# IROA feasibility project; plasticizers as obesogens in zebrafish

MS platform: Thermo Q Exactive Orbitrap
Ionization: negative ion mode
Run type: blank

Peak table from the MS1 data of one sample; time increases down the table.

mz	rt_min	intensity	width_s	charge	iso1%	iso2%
237.111	10.46	2.1e4	2	-	-	-
83.036	10.46	1.8e4	8	-	-	-
78.958	10.46	1.6e4	2	-	-	-
92.025	10.47	5.9e4	9	-	-	-
171.020	10.47	9.9e3	15	-	-	-
439.246	10.49	4.5e4	2	1	22	32
517.263	10.49	1.2e4	2	-	-	-
466.264	10.49	1.2e4	2	-	-	-
320.887	10.49	8.9e3	9	-	-	-
90.998	10.49	2.2e4	5	-	-	-
82.971	10.49	1.4e4	9	-	-	-
78.958	10.49	1.3e4	4	-	-	-
287.150	10.49	8.5e3	2	-	-	-
112.998	10.51	7.0e4	53	-	-	-
171.103	10.51	4.0e4	3	1	7	-
239.091	10.51	1.2e4	3	-	-	-
201.150	10.53	1.0e4	2	-	-	-
329.233	10.54	2.7e4	3	-	-	-
217.064	10.54	9.8e3	3	-	-	-
180.079	10.55	1.7e4	3	-	-	-
96.960	10.55	4.4e4	32	-	-	-
75.008	10.56	1.1e4	33	-	-	-
173.118	10.56	3.7e4	3	-	-	-
236.017	10.57	1.8e4	7	-	-	-
94.980	10.57	1.7e4	19	-	-	-
157.087	10.57	8.4e3	9	-	-	-
84.009	10.57	9.1e3	3	-	-	-
153.007	10.58	2.3e4	7	-	-	-
310.164	10.59	1.5e4	2	-	-	-
326.903	10.59	9.3e3	5	-	-	-
271.155	10.59	1.3e4	2	-	-	-
168.989	10.59	8.6e3	5	-	-	-
466.265	10.60	9.9e3	2	-	-	-
439.246	10.61	4.6e4	2	1	21	30
517.263	10.61	9.4e3	2	-	-	-
210.040	10.61	6.1e4	4	1	13	-
112.989	10.61	6.5e4	2	-	-	-
82.971	10.62	1.4e4	2	-	-	-
446.906	10.63	2.8e4	238	-	-	-
78.958	10.64	1.3e4	3	-	-	-
169.087	10.65	6.2e4	3	-	-	-
237.075	10.65	1.0e4	3	-	-	-
556.882	10.65	9.5e3	28	-	-	-
267.087	10.65	2.1e4	3	-	-	-
125.097	10.65	1.1e4	3	-	-	-
90.980	10.67	1.5e4	12	-	-	-
107.025	10.67	8.4e3	4	-	-	-
141.092	10.71	2.4e4	3	-	-	-
112.979	10.71	2.3e4	52	-	-	-
368.889	10.71	1.4e4	176	-	-	-
582.882	10.71	1.6e4	48	-	-	-
329.233	10.71	1.3e4	3	-	-	-
92.007	10.72	7.9e4	5	-	-	-
227.129	10.75	2.8e4	2	-	-	-
92.025	10.77	6.7e4	11	-	-	-
90.998	10.77	2.0e4	4	-	-	-
82.971	10.77	1.5e4	11	-	-	-
225.150	10.77	5.6e4	3	1	15	-
88.988	10.79	2.5e4	10	-	-	-
83.036	10.79	2.2e4	64	-	-	-
91.030	10.79	1.5e4	49	-	-	-
223.097	10.79	1.6e4	3	-	-	-
420.907	10.82	1.1e4	27	-	-	-
90.998	10.83	2.4e4	3	-	-	-
239.129	10.84	9.0e3	3	-	-	-
169.087	10.84	3.2e4	3	1	8	-
181.977	10.85	9.5e3	13	-	-	-
227.129	10.85	8.5e3	2	-	-	-
164.084	10.86	1.3e4	4	-	-	-
449.277	10.87	8.7e3	3	-	-	-
88.003	10.88	1.8e4	3	-	-	-
197.118	10.90	8.9e3	2	-	-	-
90.998	10.90	2.1e4	2	-	-	-
78.958	10.90	1.3e4	5	-	-	-
215.010	10.91	3.9e4	568	-	-	-
489.105	10.91	2.0e4	2	1	31	-
431.229	10.91	1.8e4	2	1	13	-
128.035	10.91	8.9e3	4	-	-	-
103.976	10.91	9.8e3	3	-	-	-
187.134	10.91	2.0e4	3	-	-	-
112.989	10.93	6.2e4	15	-	-	-
309.171	10.93	2.5e4	3	1	22	-
154.929	10.94	9.6e3	7	-	-	-
78.958	10.94	1.3e4	2	-	-	-
131.036	10.94	8.9e3	2	-	-	-
91.030	10.95	1.7e4	11	-	-	-
365.210	10.96	2.8e4	2	1	21	28
465.208	10.96	1.8e4	3	1	33	-
459.192	10.96	1.4e4	2	-	-	-
387.192	10.96	1.2e4	2	-	-	-
96.960	10.97	3.9e4	7	-	-	-
94.925	10.97	1.2e4	42	-	-	-
84.008	10.97	1.0e4	2	-	-	-
78.958	10.98	1.2e4	4	-	-	-
203.129	10.98	9.2e3	3	-	-	-
207.103	11.00	1.8e4	3	-	-	-
251.126	11.01	1.3e4	3	-	-	-
504.866	11.01	9.1e3	12	-	-	-
151.040	11.03	8.8e3	5	-	-	-
90.998	11.05	2.0e4	3	-	-	-
